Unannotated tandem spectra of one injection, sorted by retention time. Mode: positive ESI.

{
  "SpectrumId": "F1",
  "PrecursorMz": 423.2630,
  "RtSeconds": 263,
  "mz": [407.005,406.068,405.087,404.027,386.955,386.116,378.119,366.078,365.060,363.932,362.942,361.069,339.959,333.185,331.402,318.942,312.064,310.964,309.777,298.020,288.990,282.112,279.088,268.016,261.966,261.020,243.022,216.967,213.041,212.026,211.037,202.977,195.088,169.983,169.043,168.069],
  "intensity": [108,356,1000,479,141,152,117,212,553,119,118,152,74,102,73,72,85,101,122,83,72,71,169,74,218,986,172,121,556,865,769,126,78,116,433,98]
}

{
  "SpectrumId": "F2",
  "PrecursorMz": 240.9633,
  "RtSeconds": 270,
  "mz": [222.993,222.005,221.025,197.021,191.017,180.993,179.093,167.107,158.968,133.102],
  "intensity": [31,39,268,257,20,1000,30,20,46,23]
}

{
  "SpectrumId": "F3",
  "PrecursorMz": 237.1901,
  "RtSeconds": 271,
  "mz": [219.040,218.113,217.034,209.049,207.071,205.065,195.062,192.948,191.067,189.099,179.031,177.054,175.093,173.084,171.066,167.136,165.044,163.064,161.081,160.082,159.030,155.119,149.025,147.051,141.053,139.071,137.083,135.149,111.123],
  "intensity": [93,44,183,103,30,51,630,77,115,87,32,55,54,24,32,22,24,44,36,79,1000,43,43,45,74,106,59,32,39]
}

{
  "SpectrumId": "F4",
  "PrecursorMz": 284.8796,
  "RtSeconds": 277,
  "mz": [267.047,266.051,265.063,253.001,249.067,246.941,241.001,238.054,237.082,235.054,231.140,225.052,223.022,220.993,219.073,213.072,207.187,207.038,205.044,203.115,197.001,195.027,193.100,191.102,185.057,183.033,181.081,170.091,169.079,167.069,159.125,151.063,141.129,140.146,139.025,123.104],
  "intensity": [382,74,104,266,125,53,72,25,1000,30,27,382,386,52,353,111,25,167,589,33,143,404,25,27,38,365,27,30,98,118,29,32,50,26,407,33]
}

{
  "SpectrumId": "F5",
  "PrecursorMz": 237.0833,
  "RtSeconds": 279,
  "mz": [219.043,217.084,209.106,206.982,205.027,195.049,193.064,191.083,189.083,187.080,181.125,177.080,174.991,173.068,167.000,165.098,163.084,161.064,160.109,159.033,157.090,150.976,149.052,147.145,141.025,139.039,137.080,135.123,133.129,131.099],
  "intensity": [1000,53,124,34,457,42,86,615,55,28,28,112,78,36,32,47,63,119,29,119,23,26,94,21,269,57,44,29,53,42]
}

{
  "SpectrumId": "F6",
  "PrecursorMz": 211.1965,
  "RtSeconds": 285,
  "mz": [193.063,191.084,178.897,175.026,169.053,165.042,163.145,160.957,158.928,153.133,151.051,147.053,141.086,137.178,133.115,131.044,129.085,123.055,119.053,117.073,113.137,104.990],
  "intensity": [1000,82,117,304,112,131,21,216,129,226,73,94,428,30,175,39,292,524,56,62,198,47]
}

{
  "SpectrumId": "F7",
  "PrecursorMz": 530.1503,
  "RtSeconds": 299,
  "mz": [526.480,513.997,513.011,511.990,510.914,496.987,495.022,493.968,479.985,478.988,472.951,471.964,466.949,465.885,455.989,454.948,454.007,439.947,438.950,432.893,431.930,416.956,415.957,414.945,413.916,386.986,385.978,383.956,355.974,344.936,308.927,307.913,292.073,291.114,278.980,276.983],
  "intensity": [42,89,546,994,76,88,214,695,98,436,195,478,48,58,221,1000,265,92,265,42,72,64,341,972,56,39,96,87,43,62,63,50,40,79,123,38]
}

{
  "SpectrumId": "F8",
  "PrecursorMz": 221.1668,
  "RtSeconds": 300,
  "mz": [193.188,193.029,192.872,190.951,179.147,176.990,165.157,164.897,159.147,136.978,135.115,123.116,111.021,107.067],
  "intensity": [24,99,138,253,207,61,69,111,179,258,76,107,1000,328]
}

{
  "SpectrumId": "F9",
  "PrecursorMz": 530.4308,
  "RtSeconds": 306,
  "mz": [527.602,513.993,513.024,511.997,511.024,499.049,496.030,494.954,493.990,480.996,478.926,475.043,474.003,472.033,457.013,455.996,454.984,454.001,441.019,440.081,438.944,433.957,428.025,416.959,415.906,414.993,386.010,294.852,293.102,292.074,291.093,278.895,261.031],
  "intensity": [25,1000,175,287,29,32,357,22,74,250,28,38,285,52,491,154,106,23,135,21,31,37,36,503,43,90,22,28,87,27,140,40,67]
}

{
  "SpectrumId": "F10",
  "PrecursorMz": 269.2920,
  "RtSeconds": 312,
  "mz": [252.062,251.075,237.010,234.045,233.043,226.055,225.074,224.118,219.039,210.067,209.098,208.035,207.060,205.111,201.032,195.055,193.079,191.081,181.017,179.065,177.131,175.048,174.032,167.072,166.060,165.096,163.062,157.025,147.100,141.040,139.076,121.131,111.095],
  "intensity": [94,1000,26,20,307,30,398,29,165,78,664,23,446,92,31,103,40,38,104,70,68,93,36,29,25,153,32,20,41,408,26,42,119]
}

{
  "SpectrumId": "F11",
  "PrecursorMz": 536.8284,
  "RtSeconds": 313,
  "mz": [270.082,269.083,251.099,233.087,225.076,209.088,207.064],
  "intensity": [113,1000,115,38,47,37,52]
}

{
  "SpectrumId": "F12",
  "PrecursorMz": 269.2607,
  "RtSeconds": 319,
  "mz": [252.075,251.080,249.046,237.092,233.041,226.083,225.067,219.040,210.128,209.064,208.003,207.058,205.094,203.102,200.898,195.031,191.003,189.041,181.073,179.140,177.042,175.063,174.077,173.096,165.063,163.021,157.070,147.066,141.161,141.024,139.022,137.094,135.125,133.165,111.080,109.095],
  "intensity": [164,1000,59,33,358,54,430,313,44,663,33,539,151,32,30,47,32,38,65,92,61,182,42,33,176,35,47,31,37,353,119,30,55,29,83,32]
}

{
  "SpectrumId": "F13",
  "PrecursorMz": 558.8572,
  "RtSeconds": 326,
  "mz": [323.043,310.980,293.068,292.020,291.057,289.028],
  "intensity": [41,39,23,135,1000,115]
}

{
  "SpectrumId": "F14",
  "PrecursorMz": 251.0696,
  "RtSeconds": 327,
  "mz": [233.075,231.078,223.145,221.043,219.028,215.088,209.053,208.074,207.008,205.106,203.029,195.072,190.871,187.111,177.041,175.020,172.987,171.033,169.052,163.138,152.953,147.039,145.167,142.124,140.982,140.008,139.042,135.121,127.052,119.137],
  "intensity": [343,70,38,34,100,39,374,28,53,82,34,53,27,70,44,34,38,39,51,26,20,24,36,32,169,37,1000,42,24,41]
}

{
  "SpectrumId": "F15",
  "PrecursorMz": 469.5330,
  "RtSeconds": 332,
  "mz": [453.156,452.150,451.150,435.201,434.122,433.163,423.171,415.133,407.019,405.175,388.196,387.172,371.129,369.257,367.178,359.145,355.222,354.282,353.142,352.960,342.155,339.174,335.236,333.176,319.094,318.020,317.035,313.129,263.033,261.038,235.115,233.066,217.067,211.075,185.154,171.141],
  "intensity": [218,273,1000,57,101,502,168,179,66,277,130,139,116,79,76,86,89,70,75,172,60,62,63,83,107,61,83,84,77,80,81,57,135,65,86,92]
}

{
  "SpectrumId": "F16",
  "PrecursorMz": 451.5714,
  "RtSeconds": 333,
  "mz": [435.127,434.127,433.210,421.264,417.325,415.140,408.086,407.204,405.200,397.283,389.121,387.960,387.214,369.149,367.111,363.210,353.044,345.138,336.074,333.000,319.101,313.065,293.190,291.220,289.188,264.910,249.053,219.139,215.089,212.970,207.897,199.090,196.993,187.166,174.992,156.982],
  "intensity": [398,610,1000,115,88,128,89,220,278,90,96,98,203,97,140,90,136,85,198,89,128,115,95,90,162,110,92,217,120,125,94,104,149,88,107,86]
}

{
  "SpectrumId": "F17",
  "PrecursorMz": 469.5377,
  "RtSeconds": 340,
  "mz": [453.109,452.264,452.041,451.124,450.211,445.537,441.156,439.180,436.158,435.112,433.158,425.131,423.169,422.231,415.143,413.027,411.099,407.044,387.104,371.080,369.197,359.102,353.030,339.089,334.984,307.039,287.055,269.064,258.986,253.145,247.122,237.138,235.122,233.131,222.067,221.049],
  "intensity": [540,94,286,1000,352,69,87,81,83,135,180,106,120,120,82,98,70,71,103,71,80,76,104,69,87,94,102,94,106,93,96,77,84,134,76,135]
}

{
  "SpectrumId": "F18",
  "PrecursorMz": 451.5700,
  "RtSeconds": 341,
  "mz": [435.059,434.146,433.129,432.149,423.028,421.146,419.131,418.120,415.180,414.097,407.123,406.146,405.041,387.188,385.837,380.126,378.980,377.998,371.139,359.186,333.122,323.100,305.110,301.069,291.079,289.031,273.038,257.075,238.102,237.016,230.088,227.085,220.950,197.045,185.074,183.982],
  "intensity": [670,559,675,868,113,95,186,100,224,90,218,136,168,112,99,94,136,94,102,89,117,155,94,117,379,256,538,90,185,1000,89,90,97,184,91,132]
}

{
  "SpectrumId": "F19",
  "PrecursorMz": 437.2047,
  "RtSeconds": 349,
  "mz": [420.155,419.094,418.080,417.111,401.153,399.144,393.082,392.120,391.071,389.113,375.077,373.080,347.074,317.085,276.110,275.053,257.126,251.059,185.036],
  "intensity": [39,172,79,221,22,23,27,25,40,20,33,26,68,28,133,1000,29,21,47]
}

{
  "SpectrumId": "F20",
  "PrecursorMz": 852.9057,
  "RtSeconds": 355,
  "mz": [708.349,707.347,706.409,560.327,399.286,398.299,380.309],
  "intensity": [99,463,1000,29,67,259,32]
}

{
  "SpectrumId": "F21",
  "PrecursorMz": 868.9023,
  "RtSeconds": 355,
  "mz": [850.542,850.266,724.507,723.362,722.737,722.330,708.414,707.348,706.379,686.184,685.053,625.741,578.022,567.953,562.397,560.345,497.055,400.393,399.301,398.295,380.224,366.363],
  "intensity": [32,60,98,438,45,930,90,478,1000,30,22,29,24,29,48,47,23,21,181,570,49,23]
}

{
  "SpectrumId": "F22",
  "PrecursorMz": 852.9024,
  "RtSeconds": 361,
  "mz": [708.359,707.351,706.399,560.364,399.367,398.316,380.264],
  "intensity": [106,486,1000,43,59,223,23]
}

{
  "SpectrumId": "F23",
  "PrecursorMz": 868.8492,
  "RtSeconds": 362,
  "mz": [850.068,848.106,831.947,804.975,804.102,802.980,724.393,723.314,722.346,708.403,707.382,706.383,605.963,605.015,603.027,561.329,560.300,527.153,526.079,525.053,497.013,399.340,398.322],
  "intensity": [22,33,25,21,28,23,109,344,1000,76,356,821,27,71,26,38,74,21,22,23,37,27,175]
}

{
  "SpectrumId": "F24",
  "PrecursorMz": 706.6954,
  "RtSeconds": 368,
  "mz": [689.989,689.310,689.035,688.392,688.183,687.089,673.050,671.144,670.915,669.985,669.007,663.155,660.979,658.743,643.828,642.840,641.887,599.168,562.380,561.264,560.288,497.046,481.180,471.041,469.037,456.998,451.100,443.052,441.179,439.196,423.057,399.303,398.329,393.037,380.285,249.072],
  "intensity": [102,68,208,220,178,180,84,69,59,145,135,74,94,52,98,95,121,74,172,363,1000,55,84,76,82,100,106,81,100,79,84,137,576,61,69,64]
}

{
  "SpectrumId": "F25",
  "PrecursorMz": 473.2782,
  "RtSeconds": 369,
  "mz": [457.230,456.140,455.179,454.159,445.102,439.113,438.245,437.207,436.208,429.083,426.063,420.068,419.212,412.172,401.287,389.059,362.227,343.065,327.176,322.122,305.189,279.029,275.116,272.116,263.105,253.090,250.994,241.128,237.013,235.992,235.008,233.991,219.964,219.019,193.091,191.032],
  "intensity": [182,334,1000,436,77,79,204,396,158,130,131,77,162,69,105,78,68,62,85,73,84,147,140,64,127,99,72,67,315,64,122,64,88,125,124,99]
}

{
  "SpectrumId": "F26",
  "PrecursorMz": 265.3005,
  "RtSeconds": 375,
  "mz": [248.049,247.040,219.052,204.065,203.074,191.098,177.087,175.121,139.044,135.039],
  "intensity": [84,791,35,118,1000,48,41,61,87,21]
}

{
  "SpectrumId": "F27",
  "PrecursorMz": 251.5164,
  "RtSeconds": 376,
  "mz": [234.018,233.053,209.051,205.046,201.085,195.030,192.984,191.047,190.015,189.050,187.103,183.022,181.172,178.116,177.105,175.066,174.020,173.037,172.806,169.177,167.963,167.013,163.080,161.062,159.084,158.084,157.201,149.099,145.042,143.178,141.052,139.049,135.000,133.067,123.110,111.049],
  "intensity": [31,1000,362,376,59,31,56,62,55,89,62,42,41,59,66,36,55,90,25,41,228,200,120,49,64,40,25,57,48,26,37,474,25,50,57,81]
}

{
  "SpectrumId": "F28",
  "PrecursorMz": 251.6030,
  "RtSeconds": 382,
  "mz": [234.009,233.059,209.051,208.059,207.070,206.057,205.029,201.037,191.051,189.111,187.121,181.030,177.063,176.000,174.023,173.068,168.079,167.019,163.029,161.031,159.068,155.006,145.082,141.010,139.069,111.108],
  "intensity": [123,1000,143,32,20,39,261,47,51,23,41,22,63,26,80,69,29,78,26,25,30,33,42,27,316,31]
}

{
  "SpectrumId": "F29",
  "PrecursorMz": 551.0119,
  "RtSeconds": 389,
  "mz": [535.162,534.100,533.085,532.258,531.982,531.112,522.047,521.086,515.118,514.198,513.057,507.177,505.152,491.090,488.951,477.068,463.079,462.043,437.216,424.017,422.981,422.001,421.031,420.018,403.970,362.975,361.984,302.993,301.965,297.030,294.998,287.975,287.050,281.100,273.050,234.887],
  "intensity": [40,129,171,81,102,235,43,48,90,56,50,43,45,40,56,57,47,143,46,42,178,1000,52,41,40,37,215,151,49,37,60,40,332,39,78,48]
}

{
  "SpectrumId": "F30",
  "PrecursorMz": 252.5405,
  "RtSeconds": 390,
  "mz": [235.099,234.069,233.095,223.145,220.080,219.060,217.046,210.067,209.091,208.043,207.049,206.077,205.057,195.040,193.010,191.103,189.048,182.111,181.045,179.027,177.142,175.144,174.097,165.133,163.061,159.090,157.108,153.086,147.023,141.035,139.064,135.032,133.030,131.085,121.049,111.086],
  "intensity": [142,124,1000,43,22,126,44,54,480,54,72,27,287,27,67,62,34,23,98,25,32,65,51,23,33,27,37,38,33,229,276,32,36,37,22,42]
}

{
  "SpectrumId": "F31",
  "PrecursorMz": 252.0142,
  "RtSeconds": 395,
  "mz": [234.128,233.070,223.062,219.026,210.130,209.062,208.039,207.041,206.043,205.053,200.987,191.060,189.125,182.096,181.059,177.067,175.060,174.125,173.112,169.042,165.081,163.023,159.028,157.102,149.082,147.090,145.043,141.049,139.022,133.082,131.125,111.142],
  "intensity": [56,366,64,125,62,621,22,172,105,1000,40,55,24,30,309,80,59,24,53,32,40,42,28,28,30,76,28,281,128,28,22,64]
}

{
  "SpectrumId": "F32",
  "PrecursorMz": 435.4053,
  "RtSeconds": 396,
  "mz": [419.073,418.135,417.139,416.095,411.946,407.272,403.124,401.141,399.144,398.131,395.057,394.022,391.163,389.211,377.075,376.143,375.087,373.109,361.004,355.214,325.138,317.084,315.204,305.959,291.964,274.038,273.079,270.986,269.118,255.025,243.193,232.998,225.053,215.143,211.069,203.023],
  "intensity": [250,354,1000,410,133,124,168,90,181,130,128,128,114,86,79,89,132,83,164,79,144,77,79,81,88,117,921,120,79,177,78,107,81,75,129,248]
}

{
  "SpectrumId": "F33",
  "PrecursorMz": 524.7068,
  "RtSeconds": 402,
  "mz": [508.036,506.975,505.988,505.227,505.052,479.067,441.098,440.873,440.168,301.075,289.993,288.986,287.054,273.072,271.036,254.978,237.053,224.038,223.164,205.040,178.990],
  "intensity": [135,523,31,33,40,28,32,20,33,33,129,1000,22,27,43,34,75,73,138,21,23]
}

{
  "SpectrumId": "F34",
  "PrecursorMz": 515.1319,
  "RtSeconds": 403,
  "mz": [499.227,498.179,497.111,496.415,496.112,495.093,479.120,478.236,472.185,471.268,471.088,469.109,467.194,458.093,457.073,453.185,413.103,403.127,402.131,388.113,387.161,378.053,375.013,374.084,373.083,329.028,305.159,289.043,288.006,287.077,267.122,265.095,259.023,251.047,242.901,203.036],
  "intensity": [68,271,1000,36,172,246,113,70,59,54,74,94,45,36,170,69,120,45,37,98,443,39,35,168,896,37,56,78,125,784,48,46,51,90,38,112]
}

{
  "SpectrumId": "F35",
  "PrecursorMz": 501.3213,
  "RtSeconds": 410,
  "mz": [485.106,484.082,483.044,482.261,465.025,458.129,457.176,423.094,415.102,306.134,273.110,266.061,265.048,263.077,251.005,249.044,248.019,247.027,237.047,232.997,220.027,219.023,205.054,204.086,203.053,191.149,188.088,163.067,160.080,159.042],
  "intensity": [36,282,1000,29,64,26,45,28,71,22,29,25,275,21,103,20,39,236,39,21,82,660,27,56,465,41,27,22,41,30]
}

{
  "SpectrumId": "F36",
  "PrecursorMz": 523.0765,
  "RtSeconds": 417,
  "mz": [506.309,506.052,505.435,505.067,504.120,503.196,488.087,487.040,485.171,287.064,274.188,274.031,273.062,271.047,255.023,232.968,221.022],
  "intensity": [32,136,39,524,60,40,410,926,24,28,26,88,1000,49,54,26,43]
}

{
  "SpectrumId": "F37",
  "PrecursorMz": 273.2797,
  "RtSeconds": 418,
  "mz": [257.241,256.178,255.005,253.038,251.209,243.053,242.115,240.958,237.173,235.050,232.959,231.147,228.221,227.991,226.866,220.928,210.967,209.148,196.965,195.116,185.084,183.067,174.897,171.092,168.108,167.001,161.022,156.115,151.940,151.013,147.084],
  "intensity": [186,191,657,1000,99,253,149,331,347,286,213,240,143,391,253,112,102,375,172,124,212,104,131,343,149,261,268,135,503,198,251]
}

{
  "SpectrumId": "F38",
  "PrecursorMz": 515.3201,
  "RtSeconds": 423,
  "mz": [499.130,498.178,497.130,496.174,495.849,495.184,485.135,481.053,479.137,471.091,469.134,455.260,452.093,443.085,425.067,413.086,397.155,386.040,373.056,355.112,336.029,335.121,318.075,317.070,286.998,265.130,263.030,261.029,250.954,247.049,246.040,245.009,219.069,203.054,182.059,181.089],
  "intensity": [182,200,626,156,46,161,59,47,86,119,66,65,43,86,99,65,49,39,60,66,61,185,62,562,74,91,120,79,43,95,143,691,321,132,118,1000]
}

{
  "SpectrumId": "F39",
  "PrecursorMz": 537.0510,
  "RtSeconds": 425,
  "mz": [521.074,520.162,519.089,518.179,517.054,507.804,502.164,500.135,498.999,494.946,494.001,493.158,492.120,491.020,488.148,481.029,477.027,475.085,472.889,457.164,439.115,438.202,413.105,348.147,287.031,283.179,275.016,273.018,269.055,267.104,265.065,260.991,251.064,249.015,233.044,221.017],
  "intensity": [156,498,1000,568,448,84,247,110,76,104,118,120,131,68,68,118,84,160,116,113,141,70,162,76,543,68,611,260,152,106,93,67,175,72,77,98]
}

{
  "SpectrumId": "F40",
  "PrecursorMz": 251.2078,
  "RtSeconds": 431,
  "mz": [236.009,233.064,219.032,209.069,207.069,206.111,205.091,201.047,191.105,190.128,189.059,177.017,176.043,175.072,174.104,173.161,159.079,157.004,147.136,141.052,139.066,138.053,135.051,133.056,129.028,127.053,111.129],
  "intensity": [27,93,175,55,61,23,42,24,99,32,208,489,33,407,55,44,41,141,135,1000,46,21,23,55,36,22,70]
}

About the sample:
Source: Fungi
MS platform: amaZon X
Preparation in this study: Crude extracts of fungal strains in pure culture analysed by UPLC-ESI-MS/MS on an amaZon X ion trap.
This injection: setting: root endosphere isolate; method: UPLC-ESI-MS/MS, amaZon X; material: crude extract of pure fungal culture
Dataset: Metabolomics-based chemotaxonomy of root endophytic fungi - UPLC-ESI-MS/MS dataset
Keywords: Endophytes, Fungi
